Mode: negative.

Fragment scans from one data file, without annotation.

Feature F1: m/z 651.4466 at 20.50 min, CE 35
{mz 202.0913 abund 11; mz 391.3221 abund 19; mz 392.3255 abund 4; mz 448.3486 abund 21; mz 449.3519 abund 4; mz 576.4067 abund 100; mz 577.4103 abund 24; mz 609.4312 abund 26; mz 610.4345 abund 7; mz 633.4337 abund 8}

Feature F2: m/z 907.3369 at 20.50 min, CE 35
{mz 405.1186 abund 26; mz 479.2278 abund 76; mz 480.2312 abund 11; mz 501.2097 abund 59; mz 502.2129 abund 8; mz 575.2096 abund 4; mz 615.2406 abund 6; mz 635.2324 abund 7; mz 677.2421 abund 51; mz 678.2438 abund 7; mz 731.3044 abund 100; mz 732.3076 abund 20}

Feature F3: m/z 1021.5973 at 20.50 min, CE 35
{mz 539.2258 abund 100; mz 540.1953 abund 18}

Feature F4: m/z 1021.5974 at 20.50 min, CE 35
{mz 539.2077 abund 100; mz 540.1783 abund 20}

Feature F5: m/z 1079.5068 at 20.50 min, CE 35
{mz 539.2659 abund 100; mz 540.0706 abund 5; mz 540.1406 abund 4}

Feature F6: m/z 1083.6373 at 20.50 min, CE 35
{mz 539.3024 abund 59; mz 540.3058 abund 70; mz 541.3144 abund 100; mz 542.3200 abund 53; mz 543.3268 abund 19; mz 1015.5816 abund 57; mz 1016.5926 abund 20; mz 1047.5170 abund 9}

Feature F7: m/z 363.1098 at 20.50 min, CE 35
{mz 205.1067 abund 8; mz 207.0863 abund 5; mz 207.1223 abund 7; mz 222.1111 abund 25; mz 237.1358 abund 100; mz 238.1394 abund 11; mz 268.1208 abund 8; mz 283.1456 abund 17}

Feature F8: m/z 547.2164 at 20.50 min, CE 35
{mz 479.2281 abund 100; mz 480.2313 abund 21; mz 501.2093 abund 4}

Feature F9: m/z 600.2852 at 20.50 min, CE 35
{mz 187.0067 abund 15; mz 257.0794 abund 9; mz 411.2027 abund 5; mz 423.2747 abund 10; mz 424.2778 abund 7; mz 479.2281 abund 22; mz 480.2320 abund 85; mz 480.2780 abund 27; mz 481.2434 abund 100; mz 532.2241 abund 6; mz 532.2868 abund 8; mz 533.2369 abund 10; mz 533.2958 abund 7; mz 536.2581 abund 7; mz 541.2644 abund 13; mz 542.2680 abund 10; mz 555.1179 abund 4; mz 555.1651 abund 5; mz 562.2349 abund 9; mz 563.2463 abund 24; mz 564.2491 abund 21; mz 582.3315 abund 5}

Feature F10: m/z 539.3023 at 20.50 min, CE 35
{mz 247.1959 abund 4; mz 305.2432 abund 8; mz 333.2406 abund 28; mz 334.2442 abund 5; mz 345.2418 abund 6; mz 479.2751 abund 10; mz 481.2907 abund 100; mz 482.2943 abund 23; mz 492.3441 abund 12; mz 493.3476 abund 7; mz 509.2881 abund 4; mz 521.2892 abund 21; mz 522.2917 abund 5}

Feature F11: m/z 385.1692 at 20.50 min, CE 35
{mz 259.1813 abund 27; mz 355.1581 abund 100; mz 356.1614 abund 17; mz 367.2117 abund 6}

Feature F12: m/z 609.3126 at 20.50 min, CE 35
{mz 405.3046 abund 5; mz 407.3208 abund 7; mz 541.3166 abund 27; mz 542.3206 abund 7; mz 562.2890 abund 34; mz 563.2987 abund 100; mz 564.3038 abund 20}

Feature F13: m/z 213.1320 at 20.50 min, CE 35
{mz 97.0735 abund 6; mz 133.0405 abund 6; mz 151.1256 abund 85; mz 152.1291 abund 6; mz 169.1378 abund 100; mz 170.1414 abund 7; mz 195.1197 abund 51}

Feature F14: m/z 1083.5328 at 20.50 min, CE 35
{mz 539.2490 abund 48; mz 540.2523 abund 59; mz 541.2607 abund 100; mz 542.2655 abund 47; mz 543.2697 abund 15}

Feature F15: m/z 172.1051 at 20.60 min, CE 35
{mz 155.9926 abund 100; mz 156.9286 abund 67}

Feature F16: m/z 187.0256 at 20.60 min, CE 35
{mz 79.9159 abund 46; mz 80.9135 abund 33; mz 107.0774 abund 100}

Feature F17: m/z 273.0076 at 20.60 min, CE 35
{mz 193.0427 abund 100}

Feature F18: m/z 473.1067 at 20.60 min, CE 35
{mz 175.0244 abund 10; mz 193.0350 abund 6; mz 297.0743 abund 23; mz 311.0900 abund 4; mz 399.1058 abund 5; mz 405.1188 abund 84; mz 406.1220 abund 13; mz 427.1006 abund 100; mz 428.1039 abund 16}

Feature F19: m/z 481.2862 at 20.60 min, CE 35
{mz 157.0263 abund 4; mz 305.2390 abund 4; mz 306.2417 abund 11; mz 307.1454 abund 6; mz 348.2561 abund 14; mz 359.2537 abund 6; mz 360.2572 abund 33; mz 361.2601 abund 7; mz 364.2527 abund 7; mz 376.2537 abund 5; mz 402.2715 abund 10; mz 406.2668 abund 4; mz 422.2631 abund 19; mz 423.2660 abund 5; mz 464.2772 abund 100; mz 465.2802 abund 32}

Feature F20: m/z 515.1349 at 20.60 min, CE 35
{mz 339.0863 abund 100; mz 340.0899 abund 13; mz 435.1702 abund 51; mz 436.1738 abund 10}

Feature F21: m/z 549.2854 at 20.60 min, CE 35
{mz 481.2908 abund 100; mz 482.2943 abund 22; mz 503.2749 abund 8; mz 519.3075 abund 4}

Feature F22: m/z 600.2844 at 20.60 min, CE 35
{mz 187.0065 abund 29; mz 257.0788 abund 5; mz 283.2642 abund 5; mz 287.0379 abund 5; mz 359.0586 abund 6; mz 379.1938 abund 9; mz 390.0935 abund 4; mz 395.0354 abund 9; mz 397.2045 abund 8; mz 423.2742 abund 11; mz 424.1087 abund 5; mz 424.1782 abund 6; mz 424.2116 abund 5; mz 464.3001 abund 7; mz 465.2475 abund 5; mz 479.2292 abund 8; mz 480.2339 abund 27; mz 480.2764 abund 32; mz 481.2432 abund 100; mz 481.2803 abund 9; mz 521.1643 abund 6; mz 532.2244 abund 14; mz 532.2876 abund 7; mz 533.2361 abund 46; mz 533.2926 abund 5; mz 541.2640 abund 10; mz 542.2658 abund 7; mz 543.2070 abund 11; mz 555.1198 abund 6; mz 555.1662 abund 9; mz 562.2335 abund 5; mz 563.2452 abund 21; mz 564.1654 abund 12; mz 564.2514 abund 23; mz 581.3332 abund 7; mz 582.3315 abund 7}

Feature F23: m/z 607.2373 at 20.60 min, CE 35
{mz 405.2640 abund 17; mz 406.2678 abund 6; mz 540.2520 abund 8; mz 541.2621 abund 17; mz 561.2315 abund 8; mz 562.2343 abund 100; mz 563.2399 abund 98; mz 564.2460 abund 13; mz 566.3322 abund 6}

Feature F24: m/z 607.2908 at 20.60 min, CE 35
{mz 387.2874 abund 6; mz 405.2996 abund 97; mz 539.2951 abund 10; mz 561.2804 abund 100; mz 562.2835 abund 22; mz 566.3826 abund 14}

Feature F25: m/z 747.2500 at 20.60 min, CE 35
{mz 319.1396 abund 7; mz 341.1228 abund 6; mz 395.1839 abund 15; mz 405.1188 abund 15; mz 427.1008 abund 18; mz 517.1533 abund 16; mz 571.2156 abund 100; mz 572.2189 abund 18; mz 603.1325 abund 6}

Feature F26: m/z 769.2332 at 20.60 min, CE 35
{mz 341.1237 abund 8; mz 363.1064 abund 13; mz 405.1189 abund 22; mz 417.1680 abund 20; mz 418.1716 abund 4; mz 427.1007 abund 21; mz 539.1375 abund 22; mz 593.1999 abund 100; mz 593.3335 abund 4; mz 594.2049 abund 18; mz 603.1327 abund 14}

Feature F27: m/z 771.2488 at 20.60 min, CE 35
{mz 343.1395 abund 9; mz 365.0002 abund 7; mz 365.1216 abund 6; mz 405.1186 abund 25; mz 419.1835 abund 17; mz 427.1005 abund 19; mz 467.2021 abund 8; mz 481.0125 abund 6; mz 541.0319 abund 6; mz 541.1545 abund 19; mz 594.2034 abund 5; mz 595.0988 abund 16; mz 595.2151 abund 100; mz 596.2192 abund 13; mz 603.1325 abund 14}

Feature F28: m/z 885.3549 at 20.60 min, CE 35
{mz 385.1680 abund 6; mz 405.1184 abund 43; mz 406.1214 abund 8; mz 455.1891 abund 5; mz 457.2054 abund 9; mz 479.1893 abund 11; mz 479.2274 abund 100; mz 480.2312 abund 17; mz 481.2420 abund 7; mz 518.0503 abund 4; mz 541.2640 abund 4; mz 554.0132 abund 5; mz 582.0430 abund 6; mz 614.0335 abund 9; mz 655.2174 abund 6; mz 709.1335 abund 7; mz 709.2753 abund 7; mz 710.3164 abund 5; mz 826.1180 abund 10}

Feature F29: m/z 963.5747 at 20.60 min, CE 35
{mz 481.2804 abund 100; mz 482.2835 abund 19; mz 539.2914 abund 15; mz 540.2932 abund 4; mz 561.2749 abund 4}

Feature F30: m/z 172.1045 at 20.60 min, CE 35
{mz 111.0921 abund 6; mz 131.0740 abund 5; mz 156.0716 abund 100; mz 157.0800 abund 17}

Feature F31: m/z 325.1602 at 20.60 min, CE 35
{mz 95.0229 abund 9; mz 113.0351 abund 100; mz 114.0387 abund 4; mz 149.1114 abund 10; mz 175.0415 abund 38; mz 197.0806 abund 26; mz 307.1479 abund 20}

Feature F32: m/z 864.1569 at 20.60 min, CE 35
{mz 287.9568 abund 4; mz 403.9675 abund 27; mz 458.0297 abund 12; mz 518.0507 abund 18; mz 519.0559 abund 4; mz 532.0296 abund 4; mz 533.0376 abund 9; mz 634.0617 abund 100; mz 635.0645 abund 17; mz 730.1345 abund 12; mz 804.1348 abund 22; mz 805.1381 abund 7}

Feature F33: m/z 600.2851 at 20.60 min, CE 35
{mz 187.0065 abund 6; mz 423.2746 abund 5; mz 480.2335 abund 6; mz 480.2784 abund 14; mz 481.2439 abund 36; mz 533.2360 abund 5; mz 540.9482 abund 5; mz 554.0175 abund 100; mz 555.0198 abund 25; mz 564.1653 abund 4; mz 572.0279 abund 19; mz 573.0310 abund 5}

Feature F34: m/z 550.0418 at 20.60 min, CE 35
{mz 186.9332 abund 11; mz 232.9387 abund 16; mz 274.9493 abund 5; mz 275.9571 abund 10; mz 292.9598 abund 39; mz 319.9468 abund 100; mz 320.9496 abund 7; mz 373.1629 abund 7; mz 481.2437 abund 17; mz 482.2470 abund 6; mz 505.0432 abund 17; mz 506.0494 abund 9}

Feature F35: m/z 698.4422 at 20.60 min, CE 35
{mz 495.3439 abund 6; mz 522.3937 abund 9; mz 580.4042 abund 15; mz 636.4353 abund 19; mz 638.4146 abund 7; mz 656.4268 abund 6; mz 680.4290 abund 100; mz 681.4327 abund 25}

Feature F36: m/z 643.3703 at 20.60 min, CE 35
{mz 467.3374 abund 7; mz 523.2541 abund 18; mz 524.2574 abund 4; mz 525.3426 abund 17; mz 583.3485 abund 18; mz 607.1123 abund 4; mz 625.3591 abund 100; mz 626.3624 abund 21}

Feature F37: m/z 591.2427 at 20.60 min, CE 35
{mz 523.2542 abund 100; mz 524.2577 abund 22; mz 530.2975 abund 5; mz 545.2363 abund 31; mz 546.2408 abund 7; mz 546.3110 abund 6; mz 547.3278 abund 30; mz 548.3304 abund 6}

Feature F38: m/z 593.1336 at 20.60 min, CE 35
{mz 187.0066 abund 30; mz 525.2695 abund 21; mz 547.1846 abund 4; mz 548.3311 abund 13; mz 549.3436 abund 100; mz 550.3460 abund 8}

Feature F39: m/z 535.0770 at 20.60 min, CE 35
{mz 172.9764 abund 5; mz 214.9870 abund 12; mz 216.9662 abund 23; mz 232.9975 abund 6; mz 276.9874 abund 25; mz 359.0444 abund 68; mz 359.2799 abund 4; mz 360.0478 abund 9; mz 373.0600 abund 29; mz 385.0600 abund 9; mz 399.0756 abund 4; mz 415.0705 abund 8; mz 429.0498 abund 13; mz 443.0656 abund 4; mz 489.0708 abund 100; mz 490.0741 abund 16; mz 499.1249 abund 4}

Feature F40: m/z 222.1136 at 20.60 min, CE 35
{mz 74.0242 abund 100; mz 79.9559 abund 4; mz 100.0021 abund 9; mz 143.0551 abund 6; mz 176.1038 abund 4; mz 204.0977 abund 6}
